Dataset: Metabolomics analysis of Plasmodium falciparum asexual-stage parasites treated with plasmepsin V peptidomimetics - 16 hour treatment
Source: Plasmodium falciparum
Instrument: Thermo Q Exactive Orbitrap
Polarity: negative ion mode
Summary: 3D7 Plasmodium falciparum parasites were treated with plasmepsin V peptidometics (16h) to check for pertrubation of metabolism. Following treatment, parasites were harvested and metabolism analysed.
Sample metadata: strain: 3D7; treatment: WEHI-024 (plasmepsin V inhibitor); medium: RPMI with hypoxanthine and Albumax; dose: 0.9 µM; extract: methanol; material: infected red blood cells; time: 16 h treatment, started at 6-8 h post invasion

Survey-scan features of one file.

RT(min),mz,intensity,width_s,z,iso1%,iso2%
28.16,823.481,2.3e5,31,1,52,-
28.16,791.538,1.6e5,10,-,-,-
28.16,487.270,6.8e4,7,-,-,-
28.16,239.202,5.4e4,10,-,-,-
28.18,641.277,1.6e5,24,-,-,-
28.18,725.259,1.1e5,11,-,-,-
28.18,473.276,6.2e4,10,-,-,-
28.19,454.338,2.7e5,29,-,-,-
28.19,123.902,2.5e5,30,-,-,-
28.19,241.217,2.0e5,27,-,-,-
28.19,966.671,1.4e5,6,-,-,-
28.19,256.236,1.3e5,7,-,-,-
28.19,257.212,1.0e5,29,-,-,-
28.21,951.431,1.2e5,7,-,-,-
28.21,271.228,9.8e4,14,-,-,-
28.21,229.171,6.3e4,6,-,-,-
28.22,232.044,2.7e5,17,-,-,-
28.22,451.278,2.3e5,8,-,-,-
28.22,297.244,1.5e5,8,-,-,-
28.22,513.831,1.5e5,9,-,-,-
28.22,867.446,1.3e5,8,-,-,-
28.22,537.316,1.1e5,8,-,-,-
28.24,965.669,2.5e5,23,-,-,-
28.24,903.668,1.6e5,17,-,-,-
28.24,558.298,1.5e5,6,-,-,-
28.24,230.155,9.7e4,5,-,-,-
28.24,620.297,9.4e4,7,-,-,-
28.25,601.257,1.3e5,7,-,-,-
28.25,225.116,9.4e4,9,-,-,-
28.25,512.345,8.9e4,13,-,-,-
28.25,481.333,7.3e4,6,-,-,-
28.25,623.240,5.7e4,11,-,-,-
28.25,497.306,5.5e4,8,-,-,-
28.27,137.941,1.5e5,12,-,-,-
28.27,312.011,7.6e4,8,-,-,-
28.28,677.453,1.6e5,6,-,-,-
28.28,248.582,1.2e5,10,-,-,-
28.28,248.973,1.2e5,15,-,-,-
28.28,904.672,8.2e4,7,-,-,-
28.28,889.429,6.7e4,6,-,-,-
28.31,239.140,5.5e4,26,-,-,-
28.33,656.138,1.0e5,7,-,-,-
28.34,167.058,6.9e4,33,-,-,-
28.34,634.158,5.3e4,7,-,-,-
28.39,130.087,6.2e4,21,-,-,-
28.39,687.139,6.0e4,7,-,-,-
28.41,652.789,1.3e5,12,-,-,-
28.41,163.113,5.8e4,16,-,-,-
28.42,170.028,1.1e5,19,-,-,-
28.42,214.118,8.9e4,17,-,-,-
28.42,227.130,5.9e4,30,-,-,-
28.42,129.056,5.7e4,26,-,-,-
28.44,291.895,5.2e4,8,-,-,-
28.45,229.109,2.1e5,22,-,-,-
28.49,118.041,8.0e4,21,-,-,-
28.49,193.051,5.8e4,19,-,-,-
28.50,96.988,9.0e4,5,-,-,-
28.50,207.125,5.3e4,9,-,-,-
28.52,117.929,6.0e4,49,-,-,-
28.53,276.110,1.0e5,17,-,-,-
28.57,163.051,8.1e4,20,-,-,-
28.58,716.789,5.3e4,10,-,-,-
28.60,165.031,8.7e4,19,-,-,-
28.62,120.046,6.0e4,20,-,-,-
28.71,348.022,6.7e4,20,-,-,-
28.71,666.282,6.2e4,21,-,-,-
28.73,216.994,7.5e4,19,-,-,-
28.73,694.808,7.5e4,14,-,-,-
28.73,146.025,7.0e4,28,-,-,-
28.73,758.760,5.9e4,14,-,-,-
28.75,303.037,3.0e5,28,-,-,-
28.76,630.835,5.5e4,9,-,-,-
28.79,259.055,6.7e4,21,-,-,-
28.79,508.836,5.2e4,29,-,-,-
28.81,96.988,1.1e5,20,-,-,-
28.81,811.764,5.8e4,21,-,-,-
28.99,580.315,5.6e4,27,-,-,-
29.01,747.791,8.4e4,13,-,-,-
29.07,150.002,2.2e5,22,-,-,-
29.14,813.736,5.3e4,22,-,-,-
29.15,137.036,7.1e4,20,-,-,-
29.17,485.853,6.1e4,13,-,-,-
29.19,833.743,5.9e4,5,-,-,-
29.19,1116.640,5.7e4,28,-,-,-
29.22,652.791,9.5e4,113,-,-,-
29.28,325.904,6.6e4,12,-,-,-
29.28,641.826,5.6e4,8,-,-,-
29.30,772.247,5.5e4,10,-,-,-
29.38,895.369,5.5e4,10,-,-,-
29.41,666.782,6.6e4,17,-,-,-
29.45,526.834,1.8e5,103,-,-,-
29.45,227.202,6.4e4,20,-,-,-
29.46,185.112,5.8e4,5,-,-,-
29.50,739.262,6.9e4,30,-,-,-
29.50,196.019,6.8e4,33,-,-,-
29.51,860.050,7.7e4,10,-,-,-
29.51,504.860,6.2e4,5,-,-,-
29.56,719.265,7.3e4,11,-,-,-
29.56,705.799,6.9e4,24,-,-,-
29.56,1056.654,5.7e4,15,-,-,-
